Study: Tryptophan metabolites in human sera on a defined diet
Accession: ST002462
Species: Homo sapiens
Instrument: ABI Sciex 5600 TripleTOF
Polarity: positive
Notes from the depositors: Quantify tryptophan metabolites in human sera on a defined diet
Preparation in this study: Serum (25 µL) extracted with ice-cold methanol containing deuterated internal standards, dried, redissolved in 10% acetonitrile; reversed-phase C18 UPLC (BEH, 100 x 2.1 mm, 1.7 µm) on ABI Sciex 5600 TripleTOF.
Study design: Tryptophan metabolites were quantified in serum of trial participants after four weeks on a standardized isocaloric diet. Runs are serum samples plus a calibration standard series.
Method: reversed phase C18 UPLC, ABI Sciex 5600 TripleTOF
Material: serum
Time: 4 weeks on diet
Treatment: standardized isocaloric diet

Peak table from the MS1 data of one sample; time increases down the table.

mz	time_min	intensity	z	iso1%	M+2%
169.109	3.34	1.3e2	-	-	-
369.393	3.34	1.2e2	-	-	-
275.920	3.34	1.2e2	-	-	-
86.066	3.34	1.1e2	-	-	-
123.090	3.34	1.1e2	-	-	-
234.115	3.34	1.1e2	-	-	-
189.028	3.34	1.0e2	-	-	-
137.143	3.34	9.9e1	-	-	-
238.969	3.34	9.7e1	-	-	-
98.067	3.34	7.5e1	-	-	-
172.113	3.34	6.8e1	-	-	-
148.947	3.34	6.4e1	-	-	-
115.097	3.34	5.6e1	-	-	-
146.041	3.34	5.2e1	-	-	-
203.017	3.34	4.9e1	-	-	-
112.048	3.34	3.9e1	-	-	-
177.965	3.38	3.3e2	-	-	-
136.934	3.38	2.4e2	-	-	-
98.992	3.38	2.2e2	-	-	-
190.108	3.38	2.0e2	-	-	-
193.939	3.38	1.5e2	-	-	-
141.082	3.38	1.5e2	-	-	-
197.936	3.38	1.3e2	-	-	-
161.986	3.38	1.2e2	-	-	-
156.117	3.38	8.9e1	-	-	-
152.085	3.38	8.0e1	-	-	-
168.121	3.38	5.8e1	-	-	-
158.131	3.41	4.7e2	-	-	-
169.065	3.41	2.1e2	-	-	-
211.129	3.41	1.6e2	-	-	-
101.067	3.41	1.5e2	-	-	-
129.065	3.41	1.5e2	-	-	-
384.343	3.41	1.3e2	-	-	-
156.983	3.41	1.2e2	-	-	-
128.053	3.41	7.5e1	-	-	-
171.096	3.41	7.4e1	-	-	-
83.055	3.41	6.9e1	-	-	-
139.052	3.41	5.6e1	-	-	-
171.166	3.45	4.9e1	-	-	-
85.001	3.53	5.8e1	-	-	-
218.949	3.53	4.8e1	-	-	-
203.073	3.57	2.3e2	-	-	-
167.933	3.57	1.2e2	-	-	-
110.018	3.57	1.1e2	-	-	-
145.967	3.57	1.0e2	-	-	-
192.053	3.57	5.6e1	-	-	-
128.079	3.61	1.2e2	-	-	-
129.982	3.61	5.4e1	-	-	-
56.015	3.61	4.8e1	-	-	-
199.191	3.61	3.9e1	-	-	-
185.005	3.61	3.9e1	-	-	-
150.039	3.61	3.5e1	-	-	-
113.973	3.64	5.9e2	-	-	-
169.113	3.64	5.4e2	-	-	-
98.969	3.64	5.0e2	-	-	-
100.963	3.64	4.3e2	-	-	-
99.976	3.64	3.7e2	-	-	-
149.106	3.64	3.3e2	-	-	-
126.977	3.64	3.0e2	-	-	-
122.106	3.64	2.9e2	-	-	-
157.981	3.64	2.8e2	-	-	-
107.958	3.64	2.8e2	-	-	-
196.115	3.64	2.7e2	-	-	-
100.083	3.64	2.7e2	-	-	-
372.145	3.64	2.6e2	-	-	-
84.965	3.64	2.5e2	-	-	-
156.981	3.64	2.3e2	-	-	-
465.497	3.64	1.9e2	-	-	-
116.081	3.64	1.9e2	-	-	-
115.084	3.64	1.9e2	-	-	-
235.192	3.64	1.8e2	-	-	-
177.074	3.64	1.8e2	-	-	-
79.060	3.64	1.3e2	-	-	-
116.985	3.64	9.6e1	-	-	-
53.016	3.68	2.1e2	-	-	-
55.057	3.68	7.2e1	-	-	-
165.071	3.72	2.1e2	-	-	-
253.208	3.72	1.1e2	-	-	-
95.057	3.72	8.7e1	-	-	-
138.991	3.72	7.5e1	-	-	-
182.979	3.72	5.4e1	-	-	-
132.113	3.76	3.1e2	-	-	-
127.050	3.76	2.6e2	-	-	-
107.058	3.76	1.1e2	-	-	-
383.335	3.76	7.0e1	-	-	-
175.133	3.76	4.3e1	-	-	-
180.003	3.76	4.0e1	-	-	-
195.121	3.80	4.4e2	-	-	-
177.107	3.84	3.5e2	-	-	-
135.092	3.84	3.4e2	-	-	-
183.120	3.84	2.7e2	-	-	-
153.105	3.84	2.4e2	-	-	-
93.076	3.84	1.1e2	-	-	-
151.053	3.84	9.6e1	-	-	-
185.944	3.84	6.6e1	-	-	-
369.356	3.84	5.1e1	-	-	-
171.118	3.84	4.3e1	-	-	-
164.935	3.84	4.1e1	-	-	-
139.088	3.87	2.9e2	-	-	-
140.105	3.87	2.4e2	-	-	-
